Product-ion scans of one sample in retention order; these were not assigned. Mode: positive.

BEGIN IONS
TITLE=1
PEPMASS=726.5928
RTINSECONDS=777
337.2964 100
363.3158 59
121.1102 40
361.2983 34
107.0916 28
364.3194 23
338.2994 21
149.1482 21
585.5786 19
163.1596 18
390.3017 18
364.2856 16
586.5676 15
115.0229 13
365.2823 13
95.0924 13
587.5799 13
177.1743 12
589.5607 12
235.1378 12
391.3525 12
305.3184 12
END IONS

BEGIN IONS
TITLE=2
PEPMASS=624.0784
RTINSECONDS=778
622.0738 100
540.0436 16
478.0226 6
558.0558 5
393.9980 3
624.0767 3
END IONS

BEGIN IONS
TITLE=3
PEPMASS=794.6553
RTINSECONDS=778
184.0855 100
794.6545 16
185.0907 10
653.6094 10
654.5956 7
123.1322 7
147.1385 6
651.5662 6
104.1107 6
120.9735 6
146.9941 6
99.8909 6
125.0076 6
508.4216 6
606.6132 5
656.6343 5
611.5854 5
650.5411 5
358.3430 5
271.2577 5
652.5816 5
183.0797 5
END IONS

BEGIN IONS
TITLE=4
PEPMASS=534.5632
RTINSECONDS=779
264.2891 100
278.3049 63
280.2823 23
282.2982 19
266.3036 16
279.3044 11
252.2876 10
281.2959 10
113.1420 9
298.3604 9
296.3133 9
284.3170 8
262.2683 8
279.2492 8
254.2600 7
520.5518 7
109.1063 7
256.2839 7
264.2037 6
532.3461 6
147.1269 6
445.3524 6
END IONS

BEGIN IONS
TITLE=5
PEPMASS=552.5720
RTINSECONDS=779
278.3042 100
296.3156 25
279.3083 23
264.2870 17
266.3028 16
250.2708 4
282.2968 4
534.5640 4
265.2919 4
300.3075 3
297.3198 3
END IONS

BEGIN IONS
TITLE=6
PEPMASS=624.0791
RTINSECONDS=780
622.0747 100
540.0449 12
478.0237 7
558.0565 4
393.9985 4
456.0201 3
416.0025 3
END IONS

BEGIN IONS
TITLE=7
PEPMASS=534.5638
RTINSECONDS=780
264.2867 100
278.3034 57
265.2870 19
282.2973 19
252.2836 18
296.3156 16
279.3087 15
266.3023 15
250.2719 11
296.3416 10
280.2868 9
264.2233 9
262.2688 7
267.3181 7
256.2729 6
297.3162 6
227.1438 6
531.4343 6
505.5767 6
255.0628 6
532.4750 5
522.5623 5
END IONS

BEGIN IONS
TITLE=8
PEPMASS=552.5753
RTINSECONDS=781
278.3042 100
264.2873 84
296.3161 26
279.3078 22
266.3037 13
252.2866 12
282.3001 12
265.2920 12
250.2695 7
534.5603 6
297.3215 4
516.5503 3
END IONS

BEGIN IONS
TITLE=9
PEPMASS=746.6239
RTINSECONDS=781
605.5914 100
603.5810 95
184.0851 94
604.5812 64
265.2704 18
123.1294 16
247.2659 15
308.3120 13
341.3305 13
606.5979 12
267.2858 12
172.7904 11
109.1071 10
124.1317 8
121.1085 8
93.0759 8
125.1036 8
139.1278 8
239.1410 8
88.0744 8
268.3071 8
125.1392 8
END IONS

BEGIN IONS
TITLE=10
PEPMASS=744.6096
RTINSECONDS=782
184.0864 100
603.5789 84
605.5908 40
604.5839 36
606.6002 24
109.1063 14
607.5977 11
121.1094 11
125.1445 11
185.0872 10
163.1569 10
149.1665 9
308.3157 9
337.3025 9
111.0878 8
247.2701 8
471.2580 8
603.6985 8
111.1297 8
135.1252 8
141.1726 8
310.3269 8
END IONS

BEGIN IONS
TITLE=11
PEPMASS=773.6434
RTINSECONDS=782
184.0859 100
629.5905 12
628.5790 11
385.3008 9
185.0909 8
630.5847 8
343.3308 6
627.5789 6
388.3158 5
631.6061 5
589.5833 4
166.0800 4
143.0969 4
307.3302 4
119.1464 4
204.2064 4
122.1112 4
341.3437 3
390.3004 3
332.3024 3
330.3040 3
147.1269 3
END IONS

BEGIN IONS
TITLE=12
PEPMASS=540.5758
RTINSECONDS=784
264.2880 100
268.3206 34
284.3156 31
265.2903 27
282.2990 23
522.5678 20
266.3001 19
252.2870 19
523.5693 17
540.5818 17
300.3098 14
283.3085 11
267.3026 9
263.2811 8
272.2763 8
175.8351 7
204.7949 7
520.5501 7
280.2740 6
136.1336 6
213.7782 6
256.2859 6
END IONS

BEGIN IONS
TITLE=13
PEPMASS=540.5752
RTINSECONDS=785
264.2884 100
282.3012 22
268.3211 22
300.3116 16
522.5607 12
266.3043 12
284.3145 11
283.2838 10
253.2904 8
269.3236 8
265.2907 8
256.2828 8
252.2883 7
301.3141 7
283.3012 7
254.3005 6
520.5403 6
280.2833 6
523.5621 5
135.1222 5
430.2691 5
235.1929 4
END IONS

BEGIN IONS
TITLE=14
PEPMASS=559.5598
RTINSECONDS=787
559.5592 100
471.4593 11
353.2916 10
518.7468 9
300.2951 9
217.2166 9
256.2752 9
331.8190 9
190.0728 8
359.0427 8
298.2970 7
557.5375 7
557.9257 7
470.4423 7
120.0994 7
502.5190 7
512.0812 7
522.6024 7
556.5695 7
268.3314 6
557.5736 6
326.3666 6
END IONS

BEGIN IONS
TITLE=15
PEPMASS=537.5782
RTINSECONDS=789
282.3012 100
264.2884 55
283.3015 37
281.3167 23
299.3314 19
265.2929 14
252.2926 9
535.3690 9
284.3066 8
300.3283 8
310.3333 5
327.3662 5
250.2682 4
301.3160 4
217.7710 4
203.1437 4
216.2132 4
258.2972 4
340.3762 4
164.1499 4
266.3102 4
161.1448 3
END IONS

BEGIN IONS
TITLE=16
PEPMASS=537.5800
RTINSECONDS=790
282.3024 100
264.2916 62
281.3257 20
265.2951 18
283.3043 13
535.3738 10
299.3266 10
300.3086 9
521.5607 8
182.2032 8
520.5540 8
170.9701 7
534.5912 7
253.2892 7
282.7204 7
107.0933 6
284.3066 6
279.0523 6
171.1131 6
263.2762 6
322.3755 6
271.0218 5
END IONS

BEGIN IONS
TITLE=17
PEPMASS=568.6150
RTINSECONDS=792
264.2913 100
282.2993 25
300.3169 18
252.2892 13
283.3085 13
265.2971 12
548.5844 10
534.5476 9
152.1672 9
472.4254 9
253.2911 8
98.1084 8
296.3166 8
565.3511 8
460.5202 8
252.2577 8
324.3178 8
301.3245 7
549.5842 7
270.3002 6
236.2478 6
211.2304 6
END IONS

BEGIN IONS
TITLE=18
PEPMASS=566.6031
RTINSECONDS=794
264.2925 100
265.2958 28
282.3065 17
252.2914 12
283.3101 6
236.2595 5
266.2985 5
224.2542 4
284.3192 3
253.2939 3
END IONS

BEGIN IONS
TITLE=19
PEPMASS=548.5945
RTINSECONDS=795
264.2948 100
282.3060 39
265.2966 35
252.2908 35
236.2612 13
264.0136 10
518.5799 10
266.3014 10
283.3073 10
254.2795 9
279.1968 9
190.8695 9
545.4142 8
234.0318 8
123.1292 8
97.1081 8
284.3171 7
155.1582 7
267.7900 7
143.0935 7
237.2603 6
224.2587 6
END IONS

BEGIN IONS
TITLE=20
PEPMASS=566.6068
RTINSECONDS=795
264.2943 100
265.2977 24
282.3061 21
252.2923 13
236.2596 8
283.3088 4
548.5933 4
284.3224 4
END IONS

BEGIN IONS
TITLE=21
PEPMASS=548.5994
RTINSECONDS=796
264.2948 100
265.2984 51
282.3067 21
252.2970 13
236.2603 9
263.9417 9
222.1314 7
266.3046 7
283.3099 7
54.9246 7
109.1101 7
235.2489 6
546.4251 6
548.5917 6
60.0201 6
476.5628 6
237.2613 6
108.1119 5
253.2887 5
266.3273 5
266.9733 5
284.3110 5
END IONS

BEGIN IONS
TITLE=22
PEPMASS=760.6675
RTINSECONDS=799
184.0925 100
125.0171 11
95.0943 9
125.0326 9
757.6588 9
257.0444 8
156.8633 7
68.0346 7
185.0955 7
101.0546 6
566.4791 6
526.4385 6
48.0713 6
760.6600 4
END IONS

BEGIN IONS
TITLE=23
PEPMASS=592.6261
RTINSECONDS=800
262.2810 100
280.2916 34
263.2847 30
264.2958 28
250.2811 27
252.2949 16
574.6187 14
312.3569 11
148.1319 7
135.1239 7
251.2851 7
264.2419 7
292.2661 7
337.3480 7
223.9778 6
111.1293 6
164.1532 6
281.2925 6
575.6360 6
209.2174 6
253.3093 6
221.0333 5
END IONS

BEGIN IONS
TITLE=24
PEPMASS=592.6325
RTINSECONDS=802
262.2839 100
264.2951 40
263.2863 36
280.2985 22
574.6159 21
250.2958 15
108.0897 15
290.3245 14
590.4534 14
208.2255 12
123.1268 12
282.3076 12
291.3178 11
571.9030 10
545.6280 10
236.2671 10
590.5259 9
251.2906 9
281.3013 9
576.6238 9
224.2624 9
575.6313 9
END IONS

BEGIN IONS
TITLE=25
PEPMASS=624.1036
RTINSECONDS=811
622.0978 100
540.0660 12
478.0413 9
394.0153 6
558.0795 5
456.0383 5
331.9892 5
476.0437 4
289.9729 4
541.0628 4
353.9975 4
458.0355 3
269.9682 3
END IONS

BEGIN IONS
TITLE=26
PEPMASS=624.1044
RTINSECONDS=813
622.0981 100
540.0687 15
456.0343 7
478.0404 6
476.0469 5
558.0805 5
624.1093 5
414.0257 4
269.9645 3
458.0305 3
END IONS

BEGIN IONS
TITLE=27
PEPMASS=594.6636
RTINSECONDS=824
264.3061 100
236.2703 45
282.3206 20
265.3065 13
283.3212 12
251.2214 8
252.3047 8
577.6506 8
150.1568 7
253.3093 7
110.1190 6
171.2195 6
222.2513 6
559.6520 6
224.2651 6
238.9728 6
312.3586 6
162.0516 5
226.2731 5
88.0654 5
241.7651 5
292.3474 5
END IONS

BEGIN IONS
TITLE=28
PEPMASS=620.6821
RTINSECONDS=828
262.2891 100
540.0829 69
478.0566 66
558.0936 59
394.0223 45
333.9933 34
263.2907 30
476.0544 28
281.3095 24
250.2883 24
414.0362 24
610.5510 23
264.3062 23
251.0128 20
269.9739 20
236.1441 20
568.0338 19
541.0807 19
486.3083 17
309.9922 16
416.0811 16
223.0486 16
END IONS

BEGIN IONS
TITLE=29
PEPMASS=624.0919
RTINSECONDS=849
622.0909 100
540.0615 15
478.0348 7
541.0629 7
558.0715 7
351.9961 5
333.9909 5
414.0124 5
353.9890 5
416.0112 5
456.0312 5
394.0086 5
622.3112 5
622.1727 4
331.9878 3
168.0201 3
311.0221 3
290.9592 3
392.0182 3
520.0557 3
END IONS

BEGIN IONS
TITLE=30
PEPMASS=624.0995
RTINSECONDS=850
622.0944 100
540.0670 16
558.0740 6
476.0401 5
478.0377 5
624.1049 5
622.1852 4
394.0071 4
456.0385 4
414.0240 4
541.0629 3
END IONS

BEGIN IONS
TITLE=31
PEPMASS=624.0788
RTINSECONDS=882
622.0754 100
540.0491 11
478.0278 10
558.0604 7
416.0093 6
393.9993 5
414.0082 5
624.0838 4
620.9361 4
622.0065 4
351.9806 3
332.9798 3
541.0597 3
476.0279 3
END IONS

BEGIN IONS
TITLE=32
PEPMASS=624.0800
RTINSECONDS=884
622.0760 100
540.0487 15
478.0295 12
558.0576 11
416.0001 8
476.0247 8
351.9787 7
624.0805 7
269.9580 6
456.0192 5
394.0030 5
353.9826 5
414.0113 5
248.9926 5
331.9826 5
229.9421 5
309.9729 4
391.9998 3
END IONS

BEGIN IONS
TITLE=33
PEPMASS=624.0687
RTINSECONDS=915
622.0646 100
540.0381 14
478.0150 9
393.9933 7
456.0134 6
622.1619 5
558.0499 4
476.0150 4
559.0482 4
394.9829 4
274.9411 4
538.9261 3
414.9912 3
168.0159 3
309.9657 3
END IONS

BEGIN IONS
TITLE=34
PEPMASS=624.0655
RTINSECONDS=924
622.0630 100
540.0358 24
478.0145 8
413.9926 7
290.9417 7
558.0414 6
541.0472 6
456.0151 4
476.0153 4
391.9905 4
372.0109 3
480.9637 3
307.9967 3
414.9938 3
205.0206 3
393.9956 3
624.0638 3
620.7916 3
END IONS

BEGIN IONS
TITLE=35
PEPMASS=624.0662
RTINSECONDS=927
622.0613 100
540.0337 11
558.0447 10
331.9710 6
478.0130 6
393.9910 4
541.0211 4
329.9758 3
332.9490 3
353.9688 3
END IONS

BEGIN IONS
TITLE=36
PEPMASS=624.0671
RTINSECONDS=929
622.0605 100
540.0317 20
456.0101 11
558.0490 9
393.9893 6
478.0168 6
541.0367 6
622.1458 6
331.9679 5
274.9497 5
479.0161 4
415.9870 4
373.9854 4
285.9555 4
311.9643 4
624.0759 4
228.9239 3
362.9971 3
332.9774 3
227.9925 3
375.9765 3
621.4449 3
END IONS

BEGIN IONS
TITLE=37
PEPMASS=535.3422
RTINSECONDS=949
535.3410 100
264.2823 20
532.4207 15
435.9086 13
282.2837 12
271.1230 11
332.1656 11
139.0492 11
403.1436 9
533.3404 9
181.1707 9
490.3239 9
533.4900 9
487.3442 8
491.4382 7
END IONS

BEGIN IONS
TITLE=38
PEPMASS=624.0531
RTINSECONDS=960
622.0479 100
540.0211 16
558.0321 10
393.9740 7
478.0053 6
413.9812 6
351.9668 5
415.9829 5
414.9815 5
290.9395 5
476.0059 4
541.0228 4
353.9719 4
291.9406 4
331.9650 4
271.2201 3
245.9403 3
448.4336 3
269.9547 3
489.7367 3
329.9629 3
END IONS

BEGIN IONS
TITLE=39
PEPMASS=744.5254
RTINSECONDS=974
603.5114 100
604.5145 46
605.5195 17
184.0647 10
263.2259 7
306.2651 6
267.2579 5
109.0969 4
337.2590 4
123.1118 4
95.0809 3
341.2903 3
END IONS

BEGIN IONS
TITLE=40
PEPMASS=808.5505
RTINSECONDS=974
184.0659 100
146.9758 76
808.5516 69
625.4926 50
749.4798 44
626.4949 23
750.4819 22
603.5111 20
604.5136 10
751.4852 6
627.5007 5
185.0686 4
207.9899 3
465.2207 3
END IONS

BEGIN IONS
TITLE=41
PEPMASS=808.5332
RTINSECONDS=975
146.9725 100
808.5318 81
184.0613 57
625.4771 55
749.4611 52
603.4957 24
626.4796 24
750.4631 23
604.4987 9
627.4856 5
751.4681 5
465.2064 3
END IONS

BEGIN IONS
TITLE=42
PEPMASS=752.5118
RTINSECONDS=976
361.2498 100
392.2655 37
362.2528 31
307.2788 20
146.9717 19
203.1655 17
573.4523 13
121.0925 11
294.2962 11
389.2788 10
466.2977 9
551.4686 7
611.4993 7
105.0638 7
119.0777 7
107.0783 7
308.2837 6
184.0648 6
95.0794 6
752.5063 6
185.1203 6
612.4959 6
END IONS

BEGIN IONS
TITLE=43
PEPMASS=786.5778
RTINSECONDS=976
184.0691 100
786.5758 12
185.0704 11
124.9955 3
END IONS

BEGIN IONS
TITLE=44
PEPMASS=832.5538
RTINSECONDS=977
146.9763 100
832.5540 95
649.4952 90
184.0668 72
773.4820 69
650.4972 62
774.4845 40
341.2916 26
627.5123 23
651.5035 16
775.4922 13
747.4637 12
628.5194 12
469.2472 11
808.5518 8
185.0677 7
489.2198 6
652.4971 6
603.5223 6
629.5197 6
810.5726 5
147.9818 5
END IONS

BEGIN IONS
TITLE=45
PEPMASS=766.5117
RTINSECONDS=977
184.0669 100
164.0024 99
766.5076 60
625.4950 54
627.5118 52
120.9622 51
603.5132 40
185.0697 25
604.5157 25
626.4946 24
723.4657 23
628.5162 22
341.2941 18
629.5247 16
186.0699 15
439.2061 13
724.4708 11
165.0053 10
121.0960 9
146.9738 8
342.2926 8
725.4861 8
END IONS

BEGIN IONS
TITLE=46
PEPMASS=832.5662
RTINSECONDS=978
649.5042 100
146.9780 81
832.5638 63
773.4908 46
184.0691 39
650.5078 34
774.4987 20
651.5147 17
341.2971 13
627.5223 11
207.9945 11
628.5232 10
775.5018 9
489.2245 6
164.9893 6
342.3007 5
203.1721 4
526.3224 4
653.5331 4
747.4742 4
469.2572 4
105.0671 4
END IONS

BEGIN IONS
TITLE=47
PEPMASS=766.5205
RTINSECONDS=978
184.0691 100
164.0044 76
627.5214 49
625.5032 44
766.5208 43
603.5250 31
626.5065 26
628.5223 25
120.9638 24
341.2985 23
723.4797 23
185.0712 19
186.0727 17
724.4838 15
146.9792 13
604.5248 13
707.4847 9
605.5391 8
725.4959 7
123.1117 6
629.5285 6
203.1735 5
END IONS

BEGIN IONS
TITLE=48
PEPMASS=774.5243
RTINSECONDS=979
184.0687 100
774.5233 22
731.4854 18
164.0044 17
732.4838 16
633.5095 14
146.9784 13
307.2917 12
120.9643 11
185.0748 8
339.2786 7
631.5427 6
634.5063 6
176.9875 5
385.2634 5
463.2101 5
186.0746 5
389.2947 5
203.1760 5
603.5236 4
283.0092 4
630.5417 4
END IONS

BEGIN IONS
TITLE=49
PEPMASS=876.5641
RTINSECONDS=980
808.5771 100
809.5768 51
146.9805 40
749.5032 39
625.5119 23
750.5079 20
184.0717 18
810.5817 14
626.5170 12
603.5319 11
502.3201 10
592.2110 7
604.5264 7
627.5175 7
185.0736 6
751.5132 6
507.3546 6
275.9634 6
506.3542 5
530.3465 5
811.5883 5
503.3302 4
END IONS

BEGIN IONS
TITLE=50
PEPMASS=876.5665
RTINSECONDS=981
808.5785 100
809.5837 62
146.9798 47
749.5075 45
625.5169 43
184.0715 32
810.5861 26
750.5122 24
603.5334 17
626.5206 17
627.5231 14
604.5286 13
502.3277 8
158.9623 8
465.2371 8
229.1079 6
811.8838 6
788.5248 5
603.6591 5
751.5046 5
167.1411 5
386.1858 5
END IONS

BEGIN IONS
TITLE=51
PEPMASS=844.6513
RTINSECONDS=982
184.0728 100
786.5991 13
787.6022 11
185.0772 7
788.6065 4
END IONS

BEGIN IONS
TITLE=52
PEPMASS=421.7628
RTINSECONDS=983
163.0143 100
124.9992 68
184.0725 66
335.1660 50
189.0051 45
185.0101 44
170.9939 43
334.1686 43
181.0273 35
174.9894 33
199.0003 28
333.1494 23
191.0007 22
181.0495 21
165.0212 20
182.9942 18
172.9892 17
167.0353 17
131.0013 17
352.1810 17
199.0259 17
171.0287 17
END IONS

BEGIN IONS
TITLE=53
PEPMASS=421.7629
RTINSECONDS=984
163.0148 100
335.1652 67
184.0731 56
124.9993 54
333.1493 39
185.0101 37
334.1657 31
189.0042 25
174.9888 23
181.0260 20
170.9963 20
337.1642 19
166.0618 18
184.9851 18
157.0135 16
167.0344 16
336.1694 16
199.0018 14
187.0065 14
172.9888 13
169.0100 13
136.9989 13
END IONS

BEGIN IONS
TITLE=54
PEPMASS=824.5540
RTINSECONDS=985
184.0717 100
765.4775 79
162.9545 65
824.5543 45
766.4857 39
506.3633 18
502.3349 17
124.9992 16
185.0788 15
443.2532 14
146.9783 14
629.5521 14
604.5345 13
786.5878 13
339.2815 12
180.0425 11
341.3063 11
526.3496 11
117.0722 10
478.3470 10
603.5314 10
164.9549 10
END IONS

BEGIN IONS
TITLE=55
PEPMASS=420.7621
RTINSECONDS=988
335.1651 100
333.1501 39
163.0146 36
124.9992 28
184.0716 24
336.1686 21
189.0049 13
334.1647 12
331.1339 11
351.1607 11
170.9942 10
181.0259 10
174.9888 9
256.0063 9
166.0613 8
164.9978 8
353.1770 8
255.0652 7
168.9967 7
199.0247 7
337.1750 7
184.9876 7
END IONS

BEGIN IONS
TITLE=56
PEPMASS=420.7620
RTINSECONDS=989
335.1645 100
163.0146 47
333.1497 43
124.9995 34
184.0728 31
336.1681 26
334.1639 21
353.1737 21
351.1606 18
331.1345 12
181.0244 12
237.0551 9
166.0620 9
375.2180 9
311.2961 9
355.1887 9
185.0111 9
172.9883 8
337.1759 8
170.9938 8
283.1096 8
189.0020 7
END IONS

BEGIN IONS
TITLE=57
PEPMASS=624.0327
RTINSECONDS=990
622.0286 100
540.0050 14
477.9876 6
558.0143 5
475.9921 4
393.9693 3
455.9847 3
END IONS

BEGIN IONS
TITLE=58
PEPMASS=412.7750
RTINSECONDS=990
337.2035 100
319.1935 69
355.2133 21
338.2061 20
163.0125 19
359.2469 15
124.9994 14
341.2343 13
320.1938 13
323.2271 10
162.9431 9
339.2173 9
192.9566 8
184.0698 8
166.0992 8
255.9865 6
359.1712 6
226.9406 6
139.0395 5
341.1967 5
212.9628 5
317.1746 5
END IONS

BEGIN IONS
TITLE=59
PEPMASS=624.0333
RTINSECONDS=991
622.0286 100
540.0038 11
477.9870 5
558.0147 4
393.9692 3
475.9919 3
END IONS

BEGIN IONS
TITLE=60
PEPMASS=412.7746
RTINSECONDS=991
337.2030 100
319.1931 59
163.0146 32
338.2035 32
320.1963 25
124.9998 17
339.2180 16
321.2119 15
184.0726 15
181.0229 15
151.0162 11
213.9539 11
195.9665 10
359.2477 10
239.1011 9
162.9448 8
164.0161 8
247.0936 8
243.1320 8
223.9648 8
309.1432 7
341.2332 7
END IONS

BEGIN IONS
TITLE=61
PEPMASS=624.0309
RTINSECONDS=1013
622.0281 100
540.0038 14
477.9868 5
558.0135 4
393.9685 3
475.9905 3
END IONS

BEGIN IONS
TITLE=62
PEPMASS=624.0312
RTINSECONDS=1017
622.0282 100
540.0037 12
477.9866 5
558.0135 4
393.9671 3
END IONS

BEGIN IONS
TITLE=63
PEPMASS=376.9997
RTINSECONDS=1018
115.9577 100
333.1454 28
331.2054 27
315.1680 25
337.1842 25
133.9703 23
353.9515 22
354.1849 20
113.9633 20
229.9504 20
295.1987 20
327.9540 19
214.9289 18
311.8631 18
330.9549 18
274.8830 18
353.1832 18
274.9325 17
316.3371 17
137.9888 17
309.9442 16
355.9714 16
END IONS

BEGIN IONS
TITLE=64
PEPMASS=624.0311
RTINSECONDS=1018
622.0282 100
540.0040 12
477.9873 5
558.0136 4
475.9915 3
END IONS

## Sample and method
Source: Homo sapiens
MS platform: maXis
Study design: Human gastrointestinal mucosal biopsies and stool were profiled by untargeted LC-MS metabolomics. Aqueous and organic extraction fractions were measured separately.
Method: organic extract, maXis
Material: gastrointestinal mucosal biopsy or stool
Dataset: Human dataset
